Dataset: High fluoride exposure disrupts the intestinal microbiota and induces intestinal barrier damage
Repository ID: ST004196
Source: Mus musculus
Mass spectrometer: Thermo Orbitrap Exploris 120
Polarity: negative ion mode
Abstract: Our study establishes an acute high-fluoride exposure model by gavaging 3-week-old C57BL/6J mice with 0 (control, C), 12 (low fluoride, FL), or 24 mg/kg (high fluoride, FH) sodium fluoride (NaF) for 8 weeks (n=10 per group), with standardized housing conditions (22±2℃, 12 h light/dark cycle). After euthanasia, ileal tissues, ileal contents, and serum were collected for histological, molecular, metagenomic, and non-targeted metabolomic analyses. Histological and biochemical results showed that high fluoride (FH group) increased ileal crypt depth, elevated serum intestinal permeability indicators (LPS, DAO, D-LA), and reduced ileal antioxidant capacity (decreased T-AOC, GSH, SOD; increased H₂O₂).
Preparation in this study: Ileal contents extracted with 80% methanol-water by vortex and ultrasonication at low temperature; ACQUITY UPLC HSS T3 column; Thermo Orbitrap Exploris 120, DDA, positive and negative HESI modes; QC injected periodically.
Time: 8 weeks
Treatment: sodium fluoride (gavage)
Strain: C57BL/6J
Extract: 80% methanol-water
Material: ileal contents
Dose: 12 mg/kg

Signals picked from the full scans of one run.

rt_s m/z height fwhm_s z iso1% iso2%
304 507.3322 5.2e5 4 1 35 -
305 489.1938 5.4e5 3 1 47 -
305 260.1082 1.1e6 25 - - -
305 464.2907 8.8e5 2 - - -
305 449.2534 5.9e5 5 1 28 -
305 374.1997 4.8e5 13 - - -
305 629.3317 1.8e6 3 1 37 -
305 546.3189 1.4e6 5 1 32 -
305 795.5398 7.8e5 3 1 79 -
305 489.3213 4.6e5 4 1 36 -
305 440.2897 1.7e6 2 1 30 -
305 295.1332 1.0e6 2 1 25 -
305 546.1613 6.4e5 2 - - -
305 501.2867 5.0e5 3 1 35 -
306 313.2378 1.7e6 2 1 16 -
306 351.2167 2.0e6 3 1 19 -
306 387.2530 1.8e6 3 1 22 -
306 483.3330 1.7e6 2 1 25 -
306 481.2983 1.2e6 27 - - -
306 398.1996 1.1e6 9 1 30 -
306 457.2733 6.1e5 2 1 30 -
306 281.1751 4.2e5 3 - - -
306 487.3418 6.6e5 3 1 34 -
306 311.2221 3.0e6 3 1 20 -
307 471.3106 2.9e6 5 1 28 -
307 517.3163 2.5e6 5 1 33 8
307 384.2203 5.5e5 3 - - -
307 293.2115 5.0e5 3 - - -
307 447.3106 3.1e6 3 1 28 -
307 462.3213 4.3e5 3 - - -
307 503.3006 3.8e5 4 - - -
308 499.1997 2.3e6 7 1 28 -
308 195.8104 1.7e6 13 - - -
308 493.3159 1.4e6 4 1 33 -
308 547.2359 5.6e5 3 1 37 -
308 482.3012 4.6e5 11 - - -
308 540.2171 4.2e5 5 - - -
308 780.5468 4.1e5 5 - - -
308 492.3438 4.0e5 34 - - -
308 197.8075 2.0e6 13 - - -
308 398.2360 1.1e6 3 1 23 -
308 199.8046 1.0e6 13 - - -
308 565.2477 9.4e5 3 1 42 -
308 863.6031 6.0e5 3 1 63 -
308 857.6102 5.7e5 2 1 51 -
308 839.6021 5.0e5 2 1 60 -
308 115.9204 3.1e6 5 - - -
308 511.2726 1.8e6 11 1 30 -
308 509.2206 1.3e6 3 1 39 -
308 541.2100 5.0e5 3 1 37 -
308 921.5740 4.2e5 2 1 50 32
308 459.2716 1.5e6 3 1 29 -
308 539.2143 1.1e6 3 - - -
308 591.1351 5.8e5 2 1 41 -
308 779.5456 5.2e5 3 - - -
309 421.2950 1.2e6 3 1 28 -
309 813.5888 5.9e5 2 1 53 -
309 510.1846 4.4e5 3 - - -
309 480.2781 1.0e6 10 - - -
309 416.3009 8.3e5 2 - - -
309 855.5968 5.6e5 2 1 60 -
309 421.2254 5.4e5 25 1 27 -
309 404.3006 4.8e5 2 - - -
309 524.2315 2.2e6 7 1 21 -
309 781.5601 1.1e6 2 1 40 -
309 541.2827 3.9e5 21 1 44 -
310 115.9204 3.2e6 3 - - -
310 563.2307 1.2e6 2 1 41 -
310 509.3109 5.1e5 4 1 36 -
310 435.2744 3.1e6 3 - - -
310 405.2637 1.3e6 3 - - -
310 353.2325 5.5e5 11 - - -
310 589.2829 6.6e5 11 1 45 -
310 73.3524 4.5e5 2 - - -
311 227.1073 6.1e5 2 - - -
311 491.3004 3.9e5 3 - - -
311 445.2950 1.2e6 2 1 27 -
311 473.3267 1.1e6 3 1 36 -
311 442.3062 4.0e5 2 - - -
311 659.1744 3.8e5 8 - - -
311 424.2461 5.7e5 2 1 31 -
311 411.3331 4.2e5 2 - - -
311 420.2483 4.0e5 2 - - -
311 73.3525 5.4e5 7 - - -
311 595.3841 5.3e5 3 - - -
312 658.1712 9.2e5 9 - - -
312 495.3320 8.0e5 5 1 28 -
312 527.3055 6.6e5 3 1 33 -
312 351.2168 1.2e6 7 1 29 -
312 461.3487 5.9e5 2 1 33 52
312 453.2313 4.5e5 14 - - -
312 512.2986 1.4e6 2 - - -
312 650.1378 8.6e5 9 1 43 38
312 629.3328 5.9e5 3 - - -
312 479.3373 5.5e5 4 1 32 -
312 896.4161 5.6e5 8 1 63 25
313 485.2901 2.5e6 3 1 33 -
313 349.2011 1.8e6 2 1 21 -
313 733.0990 8.2e5 9 - - -
313 449.1263 4.7e5 2 1 37 -
313 349.1648 6.1e5 3 1 27 -
313 486.3435 5.0e5 3 - - -
313 271.1909 4.1e5 3 - - -
314 732.0967 1.6e6 10 - - -
314 283.1908 1.3e6 3 1 18 -
314 374.2356 5.3e5 4 1 25 -
314 115.9204 3.2e6 6 - - -
314 328.1587 5.4e5 10 - - -
314 377.2688 5.1e5 2 1 26 -
314 631.3473 4.7e5 4 1 43 -
314 239.1283 1.3e6 3 1 13 -
314 442.3177 7.6e5 2 1 31 -
314 482.2942 6.6e5 8 - - -
314 586.3155 4.6e5 4 1 43 -
315 418.3061 6.9e5 2 1 26 -
315 307.1908 6.6e5 2 1 20 -
315 441.3001 6.6e5 3 1 20 -
315 487.3059 5.8e5 3 1 29 -
316 381.1729 7.5e5 19 1 29 -
316 449.3265 6.0e5 3 1 30 -
316 294.1816 4.1e5 26 - - -
316 437.3487 1.5e6 2 1 27 -
316 333.2064 6.5e5 11 - - -
316 451.2692 2.7e6 3 1 30 -
316 391.2845 1.9e6 4 1 26 -
316 410.1997 1.2e6 3 1 25 -
316 525.2842 4.7e5 2 1 35 -
316 458.2863 2.3e6 2 1 28 5
316 558.2116 6.2e5 2 1 38 -
317 194.0819 2.0e6 2 1 10 -
317 293.1783 2.4e6 29 - - -
317 388.3058 9.7e5 2 1 24 -
317 378.2771 6.7e5 2 1 26 31
317 463.3419 3.8e5 4 1 35 -
317 483.3125 1.8e6 3 1 33 -
317 486.2805 5.3e5 3 1 32 -
318 313.2379 1.4e6 3 1 18 -
318 331.1907 9.6e5 3 1 22 -
318 529.3157 7.7e5 2 1 30 -
318 116.9314 4.6e5 1 - - -
318 639.4104 1.0e6 2 1 43 -
319 468.3323 9.4e5 2 1 25 -
319 401.2658 4.7e5 3 1 26 -
320 266.1028 4.3e5 2 - - -
320 300.1234 9.3e5 2 1 22 -
320 439.1787 4.9e5 10 1 25 -
320 538.3175 2.3e6 11 - - -
320 361.2374 1.1e6 2 1 23 -
320 507.2047 7.9e5 3 1 36 -
320 457.2565 7.8e5 4 1 34 -
320 475.3424 4.0e5 3 1 27 -
320 425.2453 2.1e6 3 1 30 31
320 779.5452 1.5e6 3 1 62 23
320 489.1940 1.3e6 3 1 41 -
320 537.1993 6.2e5 3 - - -
320 411.1470 5.8e5 3 - - -
320 701.4983 5.1e5 2 1 67 -
320 239.1647 4.4e5 2 - - -
320 477.3217 4.4e5 6 1 28 -
320 508.1685 4.1e5 3 1 31 30
320 552.1073 3.9e5 2 1 26 -
321 347.1984 8.5e5 2 1 20 -
321 400.2515 7.9e5 4 - - -
321 526.3141 7.3e5 3 - - -
321 539.3217 6.8e5 11 - - -
321 527.3004 6.1e5 3 1 34 -
321 428.2754 5.8e5 2 - - -
321 457.3312 4.3e5 3 1 32 -
321 438.2617 2.8e6 3 1 25 -
321 517.3167 3.9e5 6 1 36 -
321 555.2991 3.8e5 18 - - -
321 117.9284 3.0e6 2 - - -
321 445.2948 8.5e5 3 1 33 -
321 455.2462 6.3e5 14 - - -
321 491.3005 6.1e5 3 1 30 -
321 234.8194 5.6e5 18 - - -
322 387.2530 1.5e6 3 1 29 -
322 433.2585 7.4e5 3 1 28 -
322 412.2806 4.6e5 3 1 28 -
322 279.1596 1.1e6 4 1 17 -
322 497.2930 4.4e5 28 - - -
323 498.1903 2.4e6 3 1 35 10
323 434.2413 7.3e5 3 - - -
323 323.2221 5.0e5 3 1 18 -
323 523.3059 4.5e5 2 - - -
323 569.3106 4.2e5 2 - - -
323 400.2153 2.2e6 14 - - -
323 485.3262 1.2e6 3 1 27 -
323 492.2779 8.3e5 12 - - -
323 501.3211 5.7e5 3 1 36 -
323 476.2773 2.0e6 2 1 25 -
323 495.3316 1.1e6 2 1 29 -
323 459.1471 8.0e5 2 1 32 -
323 659.4201 4.0e5 2 1 37 -
323 678.2511 3.8e5 3 1 47 -
324 449.3263 1.3e6 3 1 25 -
324 325.1835 1.3e6 33 1 22 -
324 631.3839 7.9e5 2 1 48 -
324 500.2774 6.0e5 3 1 30 -
324 401.2185 5.0e5 13 - - -
